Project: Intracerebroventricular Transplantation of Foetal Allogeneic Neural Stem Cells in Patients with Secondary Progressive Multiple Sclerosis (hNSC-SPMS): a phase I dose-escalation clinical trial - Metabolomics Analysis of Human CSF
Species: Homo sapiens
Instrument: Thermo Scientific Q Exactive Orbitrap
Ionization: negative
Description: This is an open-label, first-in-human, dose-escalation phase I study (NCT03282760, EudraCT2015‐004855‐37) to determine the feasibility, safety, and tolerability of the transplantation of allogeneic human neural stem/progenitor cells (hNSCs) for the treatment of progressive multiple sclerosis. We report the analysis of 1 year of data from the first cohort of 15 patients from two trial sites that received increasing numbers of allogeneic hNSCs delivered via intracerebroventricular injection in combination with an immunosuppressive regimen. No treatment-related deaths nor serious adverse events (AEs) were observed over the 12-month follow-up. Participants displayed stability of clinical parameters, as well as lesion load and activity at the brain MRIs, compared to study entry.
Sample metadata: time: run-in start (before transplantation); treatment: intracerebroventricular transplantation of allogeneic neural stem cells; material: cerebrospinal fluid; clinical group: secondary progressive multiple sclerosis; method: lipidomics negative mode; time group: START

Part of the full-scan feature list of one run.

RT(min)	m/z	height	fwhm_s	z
0.85	246.136	8.1e3	4	-
0.86	150.066	1.1e5	45	-
0.86	163.087	7.3e4	48	-
0.86	188.082	5.2e4	61	-
0.86	162.066	3.6e4	45	-
0.86	213.124	2.6e4	46	-
0.86	165.085	9.1e3	22	-
0.86	190.062	8.7e3	7	-
0.86	303.183	8.2e3	5	-
0.86	274.131	8.0e3	3	-
0.86	202.939	7.9e3	6	-
0.86	128.034	7.9e3	9	-
0.86	245.130	7.4e3	4	-
0.88	172.087	9.3e3	5	-
0.88	199.098	8.2e3	13	-
0.88	216.089	7.0e3	5	-
0.88	177.077	3.5e4	30	-
0.88	225.160	1.7e4	39	-
0.88	169.086	8.0e3	5	-
0.88	498.094	8.0e3	10	-
0.89	167.118	1.2e4	33	-
0.90	230.130	9.9e3	18	-
0.90	222.088	9.1e3	10	-
0.90	203.082	7.0e3	5	-
0.91	236.870	1.2e4	11	-
0.91	276.147	9.0e3	4	-
0.91	304.167	8.8e3	18	-
0.91	146.035	7.4e3	3	-
0.92	213.078	8.8e3	5	-
0.92	249.144	8.6e3	7	-
0.92	293.162	1.0e4	19	-
0.92	142.050	9.5e3	7	-
0.92	197.154	7.7e3	3	-
0.92	156.990	7.5e3	9	-
0.92	133.051	7.4e3	5	-
0.93	293.176	1.3e4	4	-
0.93	156.077	8.7e3	5	-
0.93	163.050	8.5e3	4	-
0.94	212.140	1.4e4	34	-
0.94	225.135	1.0e4	10	-
0.94	164.090	9.6e3	22	-
0.94	149.060	7.3e3	7	-
0.94	219.088	8.6e3	10	-
0.94	341.208	8.0e3	5	-
0.94	130.086	7.8e3	8	-
0.94	200.093	7.8e3	5	-
0.95	189.007	1.1e4	13	-
0.95	320.198	1.1e4	13	-
0.95	189.979	1.0e4	7	-
0.95	186.077	9.1e3	6	-
0.95	182.101	9.1e3	12	-
0.95	201.124	8.9e3	12	-
0.96	201.904	1.6e4	49	-
0.96	198.905	1.4e4	36	-
0.96	176.092	1.3e4	37	-
0.96	357.014	1.3e4	2	-
0.96	257.141	9.7e3	29	-
0.96	239.871	9.3e3	16	-
0.96	150.074	8.1e3	7	-
0.96	226.108	7.9e3	8	-
0.96	345.016	7.0e3	4	-
0.96	194.082	9.6e3	4	-
0.96	254.865	7.1e3	4	-
0.96	204.124	7.0e3	3	-
0.97	253.217	1.8e4	40	-
0.97	160.097	1.2e4	16	-
0.97	324.193	8.9e3	16	-
0.97	218.104	7.9e3	3	-
0.97	194.981	7.1e3	5	-
0.97	246.939	6.8e3	3	-
0.98	232.155	9.0e3	7	-
0.98	299.151	7.8e3	7	-
0.98	177.967	7.5e3	5	-
0.98	206.906	1.1e4	32	-
0.98	168.002	8.8e3	5	-
0.99	240.871	2.0e4	25	-
0.99	277.131	7.7e3	3	-
0.99	328.984	7.3e3	6	-
1.00	282.183	9.7e3	18	-
1.00	212.093	7.8e3	3	-
1.00	156.077	7.0e3	3	-
1.00	202.939	6.4e3	4	-
1.01	195.138	1.5e4	6	-
1.01	211.134	9.8e3	14	-
1.01	223.133	2.5e4	7	-
1.01	203.118	8.6e3	8	-
1.01	129.054	8.2e3	6	-
1.01	210.133	7.4e3	2	-
1.02	377.058	1.8e4	5	-
1.02	207.088	9.2e3	5	-
1.02	277.156	7.9e3	6	-
1.03	255.055	1.4e4	6	-
1.03	375.025	1.1e4	8	-
1.03	202.144	9.6e3	6	-
1.03	183.138	8.7e3	6	-
1.04	319.034	4.9e4	9	-
1.04	372.066	8.3e3	4	-
1.04	215.140	1.1e4	17	-
1.04	272.151	7.8e3	3	-
1.05	524.135	9.4e3	3	-
1.06	288.182	9.5e3	8	-
1.06	194.129	8.4e3	6	-
1.06	177.967	8.3e3	2	-
1.06	293.162	7.1e3	2	-
1.07	237.871	1.5e4	22	-
1.07	255.125	8.1e3	2	-
1.08	146.024	9.5e3	6	-
1.09	146.081	1.4e4	38	-
1.09	447.082	1.3e4	26	-
1.09	169.086	1.1e4	18	-
1.10	153.102	9.6e4	46	-
1.10	157.122	9.1e4	52	-
1.10	143.045	8.8e4	45	-
1.10	151.087	7.0e4	44	-
1.10	211.108	6.6e4	66	-
1.10	248.140	6.1e4	79	-
1.10	211.145	4.6e4	21	-
1.10	139.087	4.5e4	62	-
1.10	196.109	3.2e4	46	-
1.10	260.141	2.9e4	45	-
1.10	192.981	2.7e4	5	-
1.10	177.066	2.6e4	49	-
1.10	158.081	2.6e4	43	-
1.10	152.082	2.5e4	55	-
1.10	202.108	2.2e4	3	-
1.10	445.296	1.8e4	8	-
1.10	185.129	1.5e4	34	-
1.10	184.009	1.5e4	25	-
1.10	173.092	1.4e4	45	-
1.11	149.071	8.7e4	48	-
1.11	167.082	7.8e4	115	-
1.11	207.113	6.6e4	65	-
1.11	125.071	3.6e4	53	-
1.11	232.109	3.4e4	61	-
1.11	183.077	2.5e4	47	-
1.11	134.035	2.3e4	50	-
1.11	199.108	2.2e4	13	-
1.11	264.952	2.2e4	51	-
1.11	216.124	2.0e4	49	-
1.11	235.978	2.0e4	23	-
1.11	165.085	1.6e4	7	-
1.11	276.171	1.6e4	4	-
1.11	200.128	1.6e4	26	-
1.11	327.193	1.5e4	6	-
1.11	183.102	1.4e4	15	-
1.11	203.904	1.4e4	14	-
1.11	158.035	1.2e4	11	-
1.11	227.029	9.2e4	5	-
1.11	209.129	7.9e4	61	-
1.11	261.042	6.1e4	5	-
1.11	234.125	5.2e4	73	-
1.11	204.114	5.1e4	73	-
1.11	250.156	3.8e4	49	-
1.11	323.047	3.0e4	5	-
1.11	275.114	2.9e4	29	-
1.11	253.155	2.7e4	37	-
1.11	209.093	2.7e4	48	-
1.11	179.093	2.4e4	49	-
1.11	156.102	2.4e4	5	-
1.11	243.125	2.4e4	7	-
1.11	133.040	2.3e4	51	-
1.11	241.156	2.3e4	40	-
1.11	398.944	2.2e4	4	-
1.11	202.903	2.1e4	42	-
1.11	400.944	2.1e4	8	-
1.11	191.118	1.7e4	11	-
1.11	192.102	1.7e4	5	-
1.11	134.071	1.3e4	35	-
1.12	222.936	8.0e4	3	-
1.12	151.087	5.8e4	15	-
1.12	192.114	5.4e4	64	-
1.12	322.051	3.5e4	7	-
1.12	267.171	2.9e4	7	-
1.12	594.123	2.9e4	8	-
1.12	228.124	2.8e4	22	-
1.12	403.053	2.8e4	3	-
1.12	154.098	2.7e4	44	-
1.12	264.135	2.7e4	48	-
1.12	251.140	2.7e4	29	-
1.12	233.129	2.6e4	15	-
1.12	173.071	2.5e4	48	-
1.12	745.139	2.5e4	6	-
1.12	214.144	2.5e4	5	-
1.12	270.146	2.4e4	56	-
1.12	239.163	2.2e4	7	-
1.12	264.172	2.2e4	18	-
1.12	218.129	2.2e4	3	-
1.12	225.757	2.2e4	2	-
1.12	308.162	2.1e4	30	-
1.12	160.934	2.0e4	11	-
1.12	345.034	2.0e4	4	-
1.12	179.118	1.8e4	8	-
1.12	190.985	1.7e4	3	-
1.12	145.076	1.7e4	11	-
1.12	284.170	1.4e4	11	-
1.12	143.081	1.4e4	56	-
1.12	186.066	1.3e4	7	-
1.12	129.091	1.1e4	3	-
1.12	190.087	1.0e4	4	-
1.13	194.905	4.4e4	33	-
